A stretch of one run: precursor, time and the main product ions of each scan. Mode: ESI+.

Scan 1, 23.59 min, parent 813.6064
813.6060: 100, 607.4084: 2, 226.9515: 3.

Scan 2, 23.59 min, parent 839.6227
839.6223: 100, 226.9524: 1.

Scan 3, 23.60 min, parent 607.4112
607.4111: 100, 265.9632: 1, 227.2007: 1.

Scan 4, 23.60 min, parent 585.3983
585.3977: 100, 227.2006: 1.

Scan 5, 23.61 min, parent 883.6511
883.6486: 100.

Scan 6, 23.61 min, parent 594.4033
594.4030: 100, 227.2014: 3.

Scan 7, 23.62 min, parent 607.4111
607.4105: 100, 309.2791: 1, 265.9625: 1, 227.2012: 1, 226.9518: 1.

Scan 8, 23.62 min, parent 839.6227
839.6221: 100, 226.9521: 1.

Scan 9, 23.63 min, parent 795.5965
795.5963: 100, 629.4240: 1, 608.4144: 1, 607.9138: 2, 607.4115: 3.

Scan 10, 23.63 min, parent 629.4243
629.4244: 100, 598.9077: 1, 598.4069: 1, 594.9061: 1, 594.4038: 1, 563.3821: 1, 309.2807: 1, 227.2003: 1.

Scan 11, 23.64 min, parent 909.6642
909.6649: 100, 839.6224: 4, 226.9528: 3.

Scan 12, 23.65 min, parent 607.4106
607.4107: 100, 309.2796: 1, 265.9635: 1, 227.2005: 1, 226.9520: 1.

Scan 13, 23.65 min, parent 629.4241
629.4240: 100, 309.2794: 1, 227.2007: 2.

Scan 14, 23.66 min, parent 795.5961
795.5956: 100, 629.4213: 1, 607.4129: 1.

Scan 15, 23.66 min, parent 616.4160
616.4166: 100, 585.3984: 1, 283.2630: 1, 227.2038: 2.

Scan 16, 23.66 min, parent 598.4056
598.4054: 100.

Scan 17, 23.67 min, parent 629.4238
629.4240: 100, 309.2795: 1, 227.2010: 2.

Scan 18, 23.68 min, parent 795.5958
795.5969: 100, 629.4242: 1.

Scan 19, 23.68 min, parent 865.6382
865.6384: 100.

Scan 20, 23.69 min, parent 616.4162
616.4165: 100, 614.4211: 3, 227.2015: 3.

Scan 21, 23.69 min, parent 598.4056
598.4059: 100, 597.5082: 2.

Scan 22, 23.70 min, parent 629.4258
629.4246: 100, 310.2832: 1, 309.2798: 1, 227.2014: 2.

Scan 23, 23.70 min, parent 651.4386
651.4373: 100, 620.9218: 1, 620.4172: 2, 616.4162: 1, 309.2800: 1, 227.2009: 2.

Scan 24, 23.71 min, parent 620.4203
620.4197: 100, 619.4399: 3.

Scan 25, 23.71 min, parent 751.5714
751.5706: 100, 749.5148: 1.

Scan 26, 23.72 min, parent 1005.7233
1005.7214: 100.

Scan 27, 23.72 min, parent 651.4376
651.4383: 100, 620.4189: 1, 310.2833: 1, 309.2801: 2, 227.2013: 2.

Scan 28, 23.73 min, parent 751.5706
751.5701: 100, 651.4370: 2.

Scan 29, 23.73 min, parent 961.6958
961.6960: 100.

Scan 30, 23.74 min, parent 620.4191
620.4198: 100, 619.4417: 5.

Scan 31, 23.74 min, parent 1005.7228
1005.7220: 100, 725.4836: 2.

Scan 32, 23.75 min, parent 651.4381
651.4368: 100, 310.2829: 1, 309.2797: 1, 227.2009: 2.

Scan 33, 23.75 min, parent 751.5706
751.5703: 100, 721.4799: 1, 652.4403: 1, 651.9414: 3, 651.4390: 4.

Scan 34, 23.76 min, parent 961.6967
961.6967: 100.

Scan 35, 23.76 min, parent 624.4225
624.4221: 100, 621.9266: 1.

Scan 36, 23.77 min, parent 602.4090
602.4081: 100, 265.9627: 4, 226.9514: 2.

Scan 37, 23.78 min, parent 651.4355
651.4371: 100, 309.2794: 2, 227.2005: 3.

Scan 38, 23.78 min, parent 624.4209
624.4218: 100.

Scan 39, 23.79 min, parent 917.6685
917.6685: 100.

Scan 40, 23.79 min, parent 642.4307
642.4323: 100, 307.2634: 2, 265.9618: 2.

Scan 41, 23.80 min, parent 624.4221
624.4220: 100.

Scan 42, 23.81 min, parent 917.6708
917.6683: 100, 226.9512: 1.

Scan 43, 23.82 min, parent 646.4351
646.4349: 100, 309.2786: 1, 265.9621: 1, 227.2003: 2.

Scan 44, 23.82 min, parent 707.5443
707.5432: 100, 705.6096: 2, 675.4566: 2, 674.9541: 4, 674.4533: 14, 673.9513: 30, 673.4500: 39, 70.0650: 2.

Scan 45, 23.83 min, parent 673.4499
673.4510: 100, 310.2832: 1, 309.2794: 2, 265.9641: 1, 228.2043: 1, 227.2014: 2, 226.9525: 1.

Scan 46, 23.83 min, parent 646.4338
646.4350: 100, 612.4221: 1, 307.2636: 1, 265.9644: 1, 227.2007: 1.

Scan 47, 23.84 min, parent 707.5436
707.5432: 100, 675.4566: 2, 674.9546: 5, 674.4529: 18, 673.9518: 45, 673.4501: 55, 70.0648: 2.

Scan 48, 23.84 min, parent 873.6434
873.6423: 100, 673.4513: 2, 226.9519: 1.

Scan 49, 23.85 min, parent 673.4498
673.4504: 100, 310.2842: 1, 309.2795: 2, 265.9632: 1, 227.2008: 3, 226.9520: 1.

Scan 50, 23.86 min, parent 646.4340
646.4342: 100, 612.9249: 1, 612.4229: 1, 307.2633: 1, 265.9636: 1.

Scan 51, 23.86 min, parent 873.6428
873.6427: 100, 673.4531: 3, 265.9646: 2.

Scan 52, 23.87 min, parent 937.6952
937.6953: 100, 935.6767: 3.

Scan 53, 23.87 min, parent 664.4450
664.4447: 100, 661.9481: 3, 307.2634: 5.

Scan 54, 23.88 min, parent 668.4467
668.4470: 100, 665.9475: 1, 634.9357: 2, 634.4324: 2, 602.9084: 1, 602.4064: 1, 309.2790: 3, 307.2637: 2, 227.2008: 5.

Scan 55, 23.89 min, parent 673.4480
673.4498: 100, 537.3936: 1, 310.2824: 1, 309.2794: 2, 265.9637: 1, 227.2007: 3, 226.9527: 1.

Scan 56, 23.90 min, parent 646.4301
646.4343: 100, 643.9417: 1, 612.9249: 2, 612.4186: 2, 265.9630: 1.

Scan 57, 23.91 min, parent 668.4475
668.4470: 100, 635.4351: 1, 634.9360: 1, 634.4335: 2, 309.2796: 1, 308.2675: 1, 307.2636: 1, 227.2008: 2.

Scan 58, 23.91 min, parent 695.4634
695.4632: 100, 664.4453: 1, 309.2802: 1, 227.2000: 3.

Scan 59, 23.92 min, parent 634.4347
634.4336: 100, 632.4189: 1, 598.8968: 1, 362.9277: 2, 226.9518: 8, 90.9766: 3.

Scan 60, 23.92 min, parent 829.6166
829.6166: 100, 695.9675: 5, 695.4619: 6, 226.9518: 3.

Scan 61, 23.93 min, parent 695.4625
695.4630: 100, 309.2796: 2, 227.2007: 4.

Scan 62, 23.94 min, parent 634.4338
634.4329: 100, 632.9227: 2, 632.4213: 2, 362.9283: 2, 226.9518: 9, 90.9767: 3.

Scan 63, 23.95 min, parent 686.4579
686.4575: 100, 684.4608: 2, 683.9606: 3, 656.4478: 4, 651.4367: 2, 307.2634: 5, 255.2330: 2.

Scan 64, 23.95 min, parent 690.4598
690.4601: 100, 688.4641: 2, 687.9634: 3, 657.9497: 1, 657.4518: 2, 656.9475: 4, 656.4467: 6, 624.4223: 1, 310.2822: 1, 309.2793: 7, 307.2635: 2, 228.2032: 1, 227.2012: 10.

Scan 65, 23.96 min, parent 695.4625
695.4630: 100, 310.2828: 1, 309.2795: 3, 228.2035: 1, 227.2003: 4.

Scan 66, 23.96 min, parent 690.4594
690.4604: 100, 688.4605: 1, 687.9618: 2, 657.4506: 2, 656.9501: 3, 656.4474: 6, 309.2790: 5, 308.2676: 1, 307.2632: 2, 228.2027: 1, 227.2009: 8, 67.0541: 1.

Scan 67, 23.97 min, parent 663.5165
663.5171: 100, 663.4659: 7.

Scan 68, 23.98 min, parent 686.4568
686.4575: 100, 656.4481: 9, 308.2662: 3, 307.2631: 17.

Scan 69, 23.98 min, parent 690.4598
690.4597: 100, 687.9648: 1, 657.4481: 1, 656.9479: 3, 656.4468: 4, 310.2817: 1, 309.2796: 3, 308.2669: 1, 307.2632: 3, 228.2056: 1, 227.2007: 5, 81.0697: 1.

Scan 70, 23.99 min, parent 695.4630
695.4626: 100, 623.8903: 1, 310.2822: 1, 309.2794: 2, 228.2048: 1, 227.2006: 3.

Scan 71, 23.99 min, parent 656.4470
656.4468: 100, 654.9316: 1, 654.4331: 2, 624.9203: 1, 624.4213: 1.

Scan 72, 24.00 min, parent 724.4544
722.4853: 17, 721.9755: 4, 692.4691: 4, 691.9647: 15, 691.4643: 33, 690.9609: 76, 690.4602: 100, 657.4480: 5, 656.9490: 16, 656.4466: 23.

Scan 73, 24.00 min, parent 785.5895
785.5885: 100, 717.9785: 5.

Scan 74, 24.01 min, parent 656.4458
656.4475: 100, 654.9335: 4, 654.4323: 4, 624.4184: 1.

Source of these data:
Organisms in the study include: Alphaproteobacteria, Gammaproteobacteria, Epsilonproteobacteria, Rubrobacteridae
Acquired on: maXis
Material: bacterial cells
Method: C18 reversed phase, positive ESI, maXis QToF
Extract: acetone extract of biomass
Title: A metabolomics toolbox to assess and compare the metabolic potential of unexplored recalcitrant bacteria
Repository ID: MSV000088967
